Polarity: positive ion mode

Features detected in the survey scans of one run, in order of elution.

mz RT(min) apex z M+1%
553.547 15.86 3.1e1 - -
397.217 15.86 2.7e1 - -
611.622 15.86 2.7e1 - -
718.708 15.86 2.2e1 - -
965.596 15.86 1.7e1 - -
229.140 15.86 1.7e1 - -
647.432 15.86 1.2e1 - -
535.508 15.86 2.5e1 - -
609.610 15.87 4.6e1 - -
615.554 15.87 2.2e1 - -
443.323 15.87 2.1e1 - -
103.956 15.87 2.0e1 - -
105.956 15.87 1.1e1 - -
534.503 15.88 4.3e1 - -
558.506 15.88 2.4e1 - -
821.541 15.88 1.2e1 - -
138.982 15.88 1.0e1 - -
553.555 15.89 3.8e1 - -
589.544 15.89 3.5e1 - -
506.473 15.89 2.9e1 - -
556.583 15.89 2.8e1 - -
520.480 15.89 2.5e1 - -
708.722 15.89 1.7e1 - -
715.198 15.89 1.5e1 - -
524.410 15.89 1.4e1 - -
101.011 15.89 1.2e1 - -
582.590 15.90 5.5e1 - -
485.343 15.90 5.1e1 - -
612.518 15.90 3.4e1 - -
623.622 15.90 3.4e1 - -
647.624 15.90 3.2e1 - -
539.532 15.90 3.0e1 - -
629.579 15.90 2.6e1 - -
549.521 15.90 2.5e1 - -
186.984 15.90 2.5e1 - -
584.613 15.90 2.2e1 - -
639.663 15.90 2.1e1 - -
523.499 15.90 2.1e1 - -
664.670 15.91 4.8e1 - -
508.476 15.91 4.7e1 - -
941.598 15.91 2.6e1 - -
657.617 15.91 2.2e1 - -
712.455 15.91 2.0e1 - -
653.671 15.91 2.0e1 - -
613.556 15.91 2.0e1 - -
518.469 15.91 1.5e1 - -
393.298 15.91 1.4e1 - -
716.702 15.91 2.4e1 - -
626.659 15.91 2.4e1 - -
756.732 15.91 1.5e1 - -
928.250 15.91 1.4e1 - -
500.514 15.91 1.3e1 - -
217.104 15.91 1.2e1 - -
676.676 15.92 3.9e1 - -
546.497 15.92 3.2e1 - -
102.084 15.92 1.8e1 - -
718.734 15.92 1.8e1 - -
632.607 15.93 5.3e1 - -
644.605 15.93 5.0e1 - -
686.661 15.93 3.6e1 - -
486.263 15.93 3.2e1 2 74
603.554 15.93 2.7e1 - -
554.431 15.93 1.5e1 - -
526.533 15.94 4.2e1 - -
607.590 15.94 4.2e1 - -
621.615 15.94 3.8e1 - -
615.565 15.94 2.4e1 - -
138.977 15.94 1.4e1 - -
301.154 15.94 1.3e1 - -
646.625 15.95 5.3e1 - -
658.630 15.95 3.8e1 - -
617.574 15.95 3.2e1 - -
696.640 15.95 2.5e1 - -
866.494 15.95 2.4e1 - -
625.639 15.95 2.4e1 - -
558.498 15.95 2.1e1 - -
101.508 15.95 1.9e1 - -
953.576 15.95 1.8e1 - -
669.622 15.95 1.6e1 - -
701.648 15.95 1.5e1 - -
945.541 15.96 4.2e1 - -
906.556 15.96 3.4e1 - -
561.517 15.96 2.4e1 - -
547.493 15.96 2.2e1 - -
872.516 15.96 2.1e1 - -
766.733 15.96 1.0e1 - -
596.614 15.97 5.4e1 - -
540.549 15.97 5.0e1 - -
674.657 15.97 4.8e1 - -
865.476 15.97 4.7e1 - -
831.492 15.97 3.6e1 - -
573.501 15.97 2.9e1 - -
687.655 15.97 1.7e1 - -
165.994 15.97 1.3e1 - -
105.955 15.97 1.1e1 - -
619.597 15.97 3.9e1 - -
690.688 15.97 3.7e1 - -
912.549 15.97 3.6e1 - -
905.508 15.97 3.0e1 - -
611.636 15.97 2.6e1 - -
528.547 15.97 2.6e1 - -
714.682 15.97 2.4e1 - -
587.513 15.97 2.2e1 - -
482.476 15.97 2.0e1 - -
654.589 15.97 2.0e1 - -
832.449 15.97 1.9e1 - -
693.691 15.97 1.5e1 - -
112.085 15.97 1.4e1 - -
185.116 15.97 1.3e1 - -
648.643 15.98 5.5e1 - -
660.639 15.98 5.0e1 - -
871.504 15.98 3.7e1 - -
520.486 15.98 3.4e1 - -
628.579 15.98 3.4e1 - -
243.889 15.98 3.2e1 - -
672.636 15.98 3.2e1 - -
629.566 15.98 2.8e1 - -
486.253 15.98 2.3e1 - -
732.729 15.98 2.0e1 - -
941.572 15.98 1.9e1 - -
744.716 15.98 1.6e1 - -
102.129 15.98 1.6e1 - -
101.009 15.98 1.1e1 - -
813.508 15.99 4.3e1 1 56
560.507 15.99 3.6e1 - -
522.507 15.99 3.3e1 - -
498.497 15.99 3.1e1 - -
226.954 15.99 3.1e1 - -
1044.579 15.99 2.8e1 1 66
659.630 15.99 2.4e1 - -
464.392 15.99 2.1e1 - -
355.283 15.99 1.3e1 - -
635.629 16.00 3.5e1 - -
186.983 16.00 2.5e1 - -
450.385 16.00 1.3e1 - -
605.571 16.01 4.1e1 - -
584.603 16.01 2.6e1 - -
273.162 16.01 2.4e1 - -
945.554 16.01 2.3e1 - -
646.618 16.02 5.5e1 - -
678.679 16.02 3.9e1 - -
496.484 16.02 2.7e1 - -
575.529 16.02 2.6e1 - -
535.498 16.02 2.1e1 - -
142.991 16.02 2.0e1 - -
102.089 16.02 1.4e1 - -
124.086 16.02 1.0e1 - -
596.603 16.02 5.2e1 - -
636.633 16.02 5.1e1 - -
548.519 16.02 4.9e1 - -
633.618 16.02 3.5e1 - -
569.585 16.02 3.2e1 - -
639.645 16.02 2.6e1 - -
689.674 16.02 1.9e1 - -
170.095 16.02 1.6e1 - -
661.641 16.03 3.4e1 - -
600.551 16.03 3.4e1 - -
617.427 16.03 3.0e1 1 57
718.712 16.03 2.7e1 - -
677.673 16.03 2.7e1 - -
537.524 16.03 2.7e1 - -
521.477 16.03 1.7e1 - -
530.479 16.03 1.5e1 - -
616.576 16.04 5.5e1 - -
510.506 16.04 3.6e1 - -
649.641 16.04 3.3e1 - -
532.476 16.04 2.2e1 - -
182.190 16.04 2.1e1 - -
626.661 16.04 2.1e1 - -
657.606 16.04 2.0e1 - -
927.256 16.04 1.1e1 - -
638.650 16.05 5.3e1 - -
664.669 16.05 4.9e1 - -
593.581 16.05 4.2e1 - -
609.606 16.05 4.1e1 - -
686.649 16.05 3.2e1 - -
542.564 16.05 2.7e1 - -
671.637 16.05 1.9e1 - -
500.517 16.05 1.8e1 - -
185.112 16.05 1.2e1 - -
565.545 16.06 3.6e1 - -
612.636 16.06 2.5e1 - -
217.104 16.06 1.6e1 - -
145.954 16.06 1.4e1 - -
662.652 16.07 5.7e1 - -
650.653 16.07 5.7e1 - -
624.631 16.07 5.3e1 - -
524.516 16.07 5.1e1 1 48
688.668 16.07 3.5e1 - -
583.592 16.07 3.0e1 - -
631.585 16.07 3.0e1 - -
349.272 16.07 2.4e1 - -
293.283 16.07 2.0e1 - -
728.703 16.07 2.0e1 - -
684.640 16.07 1.9e1 - -
443.322 16.07 1.5e1 - -
536.521 16.08 5.6e1 - -
690.680 16.08 4.3e1 1 52
522.501 16.08 3.9e1 - -
716.691 16.08 2.8e1 - -
482.457 16.08 2.1e1 - -
505.452 16.08 1.8e1 - -
689.692 16.08 1.7e1 - -
101.509 16.08 1.2e1 - -
588.550 16.08 5.6e1 1 53
584.608 16.08 3.7e1 - -
645.605 16.08 3.0e1 - -
556.572 16.08 2.2e1 - -
515.376 16.08 1.8e1 - -
715.186 16.08 1.8e1 - -
627.551 16.08 1.5e1 - -
138.976 16.08 1.5e1 - -
821.531 16.08 1.0e1 - -
551.532 16.09 4.1e1 - -
577.542 16.09 3.9e1 - -
672.635 16.09 3.9e1 - -
534.495 16.09 3.6e1 - -
508.476 16.09 2.9e1 - -
706.728 16.09 2.5e1 - -
215.121 16.09 2.1e1 - -
406.330 16.09 2.0e1 - -
756.732 16.09 1.7e1 - -
512.518 16.10 3.6e1 - -
603.558 16.10 3.4e1 - -
537.514 16.10 3.1e1 - -
575.540 16.10 2.9e1 - -
911.513 16.10 1.7e1 - -
610.616 16.11 5.6e1 - -
631.597 16.11 2.9e1 - -
103.959 16.11 2.5e1 - -
699.647 16.11 2.1e1 - -
640.668 16.11 2.0e1 - -
573.503 16.11 1.8e1 - -
112.087 16.11 1.5e1 - -
441.315 16.12 5.6e1 - -
660.649 16.12 5.0e1 - -
607.587 16.12 4.8e1 - -
574.532 16.12 3.8e1 - -
642.602 16.12 3.5e1 - -
617.575 16.12 3.5e1 - -
413.271 16.12 3.3e1 - -
716.702 16.12 3.0e1 - -
665.677 16.12 2.7e1 - -
730.720 16.12 2.0e1 - -
142.992 16.12 1.5e1 - -
419.308 16.12 1.4e1 - -
715.692 16.12 1.2e1 - -
550.524 16.13 5.7e1 - -
676.662 16.13 4.6e1 - -
583.600 16.13 3.0e1 - -
129.987 16.13 2.4e1 - -
597.612 16.13 1.9e1 - -
102.089 16.13 1.9e1 - -
715.208 16.13 1.1e1 - -
617.566 16.13 3.0e1 - -
541.557 16.13 2.3e1 - -
685.646 16.13 2.1e1 - -
559.373 16.13 1.8e1 - -
245.883 16.13 1.5e1 - -
731.740 16.13 1.1e1 - -
644.611 16.14 4.0e1 - -
680.706 16.14 3.1e1 - -
651.664 16.14 3.1e1 - -
560.526 16.14 3.0e1 - -
215.125 16.14 3.0e1 - -
182.962 16.14 2.6e1 - -
587.524 16.14 2.6e1 - -
669.627 16.14 1.9e1 - -
527.541 16.14 1.7e1 - -
468.435 16.14 1.3e1 - -
284.919 16.14 1.2e1 - -
504.448 16.14 1.2e1 - -
638.637 16.15 5.4e1 - -
704.691 16.15 3.3e1 - -
555.565 16.15 3.2e1 - -
621.428 16.15 2.6e1 - -
689.678 16.15 2.1e1 - -
547.498 16.15 1.8e1 - -
507.273 16.15 1.7e1 - -
146.982 16.16 3.3e1 - -
670.623 16.16 2.5e1 - -
496.492 16.16 2.4e1 - -
730.708 16.16 2.3e1 - -
103.956 16.16 2.0e1 - -
171.148 16.16 1.3e1 - -
574.542 16.17 4.2e1 - -
577.554 16.17 3.3e1 - -
528.547 16.17 2.4e1 - -
430.910 16.17 1.5e1 - -
648.648 16.18 5.5e1 - -
550.538 16.18 5.3e1 - -
644.601 16.18 4.2e1 - -
615.569 16.18 2.3e1 - -
301.144 16.18 1.7e1 - -
533.492 16.18 1.3e1 - -
510.497 16.18 3.5e1 - -
534.491 16.18 3.2e1 - -
273.168 16.18 2.9e1 - -
657.610 16.18 2.5e1 - -
691.697 16.18 2.5e1 - -
182.194 16.18 2.2e1 - -
112.088 16.18 2.1e1 - -
485.349 16.18 2.0e1 - -
223.986 16.18 1.9e1 - -
658.621 16.19 4.4e1 - -
637.654 16.19 3.6e1 - -
617.582 16.19 3.5e1 - -
659.631 16.19 3.2e1 - -
186.980 16.19 2.3e1 - -
726.686 16.19 1.6e1 - -
186.150 16.19 1.6e1 - -
509.486 16.19 1.5e1 - -
124.087 16.19 1.5e1 - -
524.513 16.20 4.9e1 - -
562.534 16.20 4.9e1 - -
666.676 16.20 4.3e1 - -
560.510 16.20 4.0e1 - -
939.585 16.20 3.0e1 - -
601.550 16.20 2.5e1 - -
532.481 16.20 2.4e1 - -
243.888 16.20 2.3e1 - -
742.700 16.20 2.0e1 - -
728.701 16.20 2.0e1 - -
170.093 16.20 1.4e1 - -
1005.576 16.20 1.3e1 - -
100.012 16.20 1.2e1 - -
688.676 16.21 4.0e1 - -
661.636 16.21 3.4e1 - -
569.583 16.21 3.3e1 - -
158.967 16.21 2.7e1 - -
506.468 16.21 2.1e1 - -
599.405 16.21 2.0e1 1 56
515.354 16.21 1.6e1 - -
559.506 16.21 1.6e1 - -
401.945 16.21 1.3e1 - -
442.313 16.21 1.1e1 - -
591.560 16.22 5.1e1 - -
319.298 16.22 4.6e1 - -
226.952 16.22 4.1e1 - -
633.618 16.22 3.7e1 - -
577.538 16.22 3.7e1 - -
498.500 16.22 3.2e1 - -
496.481 16.22 2.9e1 - -
575.530 16.22 2.7e1 - -
653.660 16.22 2.2e1 - -
705.706 16.22 1.7e1 - -
482.475 16.22 1.7e1 - -
733.687 16.22 1.5e1 - -
530.457 16.22 1.3e1 - -
631.598 16.23 3.6e1 - -
570.588 16.23 3.4e1 - -
673.643 16.23 2.7e1 - -
684.647 16.23 2.3e1 - -
145.956 16.23 2.0e1 - -
514.523 16.23 2.0e1 - -
511.493 16.23 1.9e1 - -
748.728 16.23 1.3e1 - -
644.617 16.24 4.2e1 - -
338.339 16.24 3.5e1 - -
273.164 16.24 3.0e1 - -
663.659 16.24 2.9e1 - -
547.493 16.24 2.4e1 - -
223.992 16.24 1.5e1 - -
573.404 16.24 1.2e1 - -
772.776 16.24 1.1e1 - -
692.695 16.24 5.2e1 1 38
660.647 16.24 4.9e1 - -
647.632 16.24 4.2e1 - -
628.569 16.24 3.7e1 - -
675.657 16.24 2.8e1 - -
932.632 16.24 2.3e1 - -
383.282 16.24 2.1e1 - -
746.751 16.24 1.6e1 - -
545.482 16.24 1.5e1 - -
436.351 16.24 1.1e1 - -
105.955 16.24 1.1e1 - -
536.514 16.25 5.3e1 - -
146.982 16.25 3.5e1 - -
670.628 16.25 3.1e1 - -
714.693 16.25 2.3e1 - -
443.328 16.25 2.3e1 - -
430.917 16.25 2.2e1 - -
544.490 16.25 1.5e1 - -
490.421 16.25 1.3e1 - -
393.306 16.25 1.2e1 - -
112.518 16.25 1.2e1 - -
676.672 16.26 5.2e1 - -
565.552 16.26 4.1e1 - -
690.675 16.26 4.0e1 - -
413.276 16.26 3.5e1 - -
612.621 16.26 3.1e1 - -
694.705 16.26 2.7e1 - -
520.479 16.26 2.5e1 - -
526.528 16.27 4.2e1 - -
574.532 16.27 4.1e1 - -
427.297 16.27 3.6e1 - -
702.684 16.27 3.4e1 - -
229.140 16.27 2.6e1 - -
103.958 16.27 2.5e1 - -
939.596 16.27 2.4e1 - -
